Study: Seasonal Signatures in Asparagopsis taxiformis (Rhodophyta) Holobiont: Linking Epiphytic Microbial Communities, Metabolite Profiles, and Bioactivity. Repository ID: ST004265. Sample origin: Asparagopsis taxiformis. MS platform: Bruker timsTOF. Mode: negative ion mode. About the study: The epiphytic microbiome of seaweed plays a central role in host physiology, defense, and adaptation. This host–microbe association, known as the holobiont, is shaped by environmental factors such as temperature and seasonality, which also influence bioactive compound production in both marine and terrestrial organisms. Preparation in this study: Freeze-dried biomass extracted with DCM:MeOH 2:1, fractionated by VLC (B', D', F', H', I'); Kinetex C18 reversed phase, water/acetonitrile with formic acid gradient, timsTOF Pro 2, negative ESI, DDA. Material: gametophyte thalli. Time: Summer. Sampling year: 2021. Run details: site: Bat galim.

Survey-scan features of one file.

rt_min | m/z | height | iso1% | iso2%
7.45 | 517.670 | 2.3e3 | - | -
7.45 | 548.726 | 2.1e3 | - | -
7.45 | 521.668 | 2.0e3 | - | -
7.45 | 645.623 | 1.7e3 | - | -
7.48 | 335.839 | 5.5e3 | - | -
7.48 | 266.819 | 2.3e3 | - | -
7.48 | 750.553 | 2.2e3 | - | -
7.48 | 748.554 | 2.2e3 | - | -
7.48 | 599.596 | 1.5e3 | - | -
7.48 | 572.603 | 1.4e3 | - | -
7.50 | 382.878 | 6.0e3 | - | -
7.50 | 560.742 | 4.8e3 | - | -
7.50 | 292.814 | 4.1e3 | - | -
7.50 | 290.816 | 4.0e3 | - | -
7.50 | 337.205 | 2.8e3 | - | -
7.50 | 380.880 | 2.6e3 | - | -
7.50 | 618.661 | 2.0e3 | - | -
7.50 | 562.739 | 1.9e3 | - | -
7.50 | 554.746 | 1.5e3 | - | -
7.52 | 558.744 | 6.8e3 | - | -
7.52 | 575.087 | 6.8e3 | - | -
7.52 | 527.068 | 6.0e3 | - | -
7.52 | 547.066 | 5.6e3 | - | -
7.52 | 184.864 | 5.5e3 | - | -
7.52 | 444.811 | 4.5e3 | - | -
7.52 | 556.746 | 4.3e3 | - | -
7.52 | 509.115 | 3.7e3 | - | -
7.52 | 531.123 | 3.5e3 | - | -
7.52 | 208.908 | 2.9e3 | - | -
7.52 | 464.667 | 2.3e3 | - | -
7.52 | 549.050 | 2.1e3 | - | -
7.52 | 384.876 | 2.1e3 | - | -
7.52 | 246.826 | 1.5e3 | - | -
7.52 | 211.883 | 1.4e3 | - | -
7.54 | 529.065 | 7.0e3 | - | -
7.54 | 548.976 | 3.3e3 | - | -
7.54 | 551.126 | 2.8e3 | - | -
7.54 | 696.518 | 2.6e3 | - | -
7.54 | 698.517 | 1.9e3 | - | -
7.54 | 615.079 | 1.7e3 | - | -
7.56 | 280.828 | 1.6e3 | - | -
7.56 | 681.051 | 1.6e3 | - | -
7.56 | 260.874 | 1.2e3 | - | -
7.58 | 824.485 | 2.3e3 | - | -
7.58 | 580.726 | 2.3e3 | - | -
7.58 | 355.213 | 2.3e3 | - | -
7.58 | 582.725 | 2.1e3 | - | -
7.58 | 744.559 | 1.8e3 | - | -
7.58 | 287.223 | 1.5e3 | - | -
7.58 | 746.556 | 1.3e3 | - | -
7.60 | 470.756 | 5.6e3 | - | -
7.60 | 598.757 | 2.6e3 | - | -
7.60 | 760.608 | 2.5e3 | - | -
7.60 | 826.483 | 1.7e3 | - | -
7.60 | 363.010 | 1.4e3 | - | -
7.60 | 428.816 | 1.3e3 | - | -
7.60 | 296.760 | 1.2e3 | - | -
7.62 | 472.754 | 3.7e3 | - | -
7.62 | 468.757 | 3.2e3 | - | -
7.62 | 678.683 | 2.8e3 | - | -
7.62 | 680.682 | 2.6e3 | - | -
7.62 | 614.707 | 2.2e3 | - | -
7.62 | 674.633 | 2.0e3 | - | -
7.62 | 758.608 | 1.9e3 | - | -
7.62 | 616.706 | 1.7e3 | - | -
7.62 | 324.755 | 1.3e3 | - | -
7.62 | 328.747 | 1.1e3 | - | -
7.64 | 319.228 | 3.5e3 | - | -
7.64 | 676.625 | 2.8e3 | - | -
7.64 | 430.815 | 1.5e3 | - | -
7.64 | 262.838 | 1.1e3 | - | -
7.66 | 824.502 | 4.6e3 | - | -
7.66 | 776.557 | 3.9e3 | - | -
7.66 | 400.944 | 3.4e3 | - | -
7.66 | 778.555 | 3.4e3 | - | -
7.66 | 398.946 | 2.9e3 | - | -
7.66 | 652.641 | 2.6e3 | - | -
7.66 | 774.561 | 2.5e3 | - | -
7.66 | 780.551 | 2.0e3 | - | -
7.66 | 656.526 | 1.8e3 | - | -
7.69 | 822.504 | 6.8e3 | - | -
7.69 | 820.506 | 6.8e3 | - | -
7.69 | 399.152 | 6.6e3 | - | -
7.69 | 401.150 | 5.7e3 | - | -
7.69 | 297.244 | 5.2e3 | - | -
7.69 | 556.607 | 5.1e3 | - | -
7.69 | 818.508 | 4.5e3 | - | -
7.69 | 337.239 | 2.6e3 | - | -
7.69 | 323.187 | 2.6e3 | - | -
7.69 | 663.657 | 2.3e3 | - | -
7.69 | 638.651 | 2.1e3 | - | -
7.69 | 496.687 | 2.1e3 | - | -
7.69 | 498.687 | 2.0e3 | - | -
7.69 | 586.634 | 1.9e3 | - | -
7.69 | 772.563 | 1.8e3 | - | -
7.69 | 564.598 | 1.4e3 | - | -
7.71 | 562.600 | 5.2e3 | - | -
7.71 | 129.056 | 2.1e3 | - | -
7.71 | 267.233 | 1.6e3 | - | -
7.71 | 250.754 | 1.3e3 | - | -
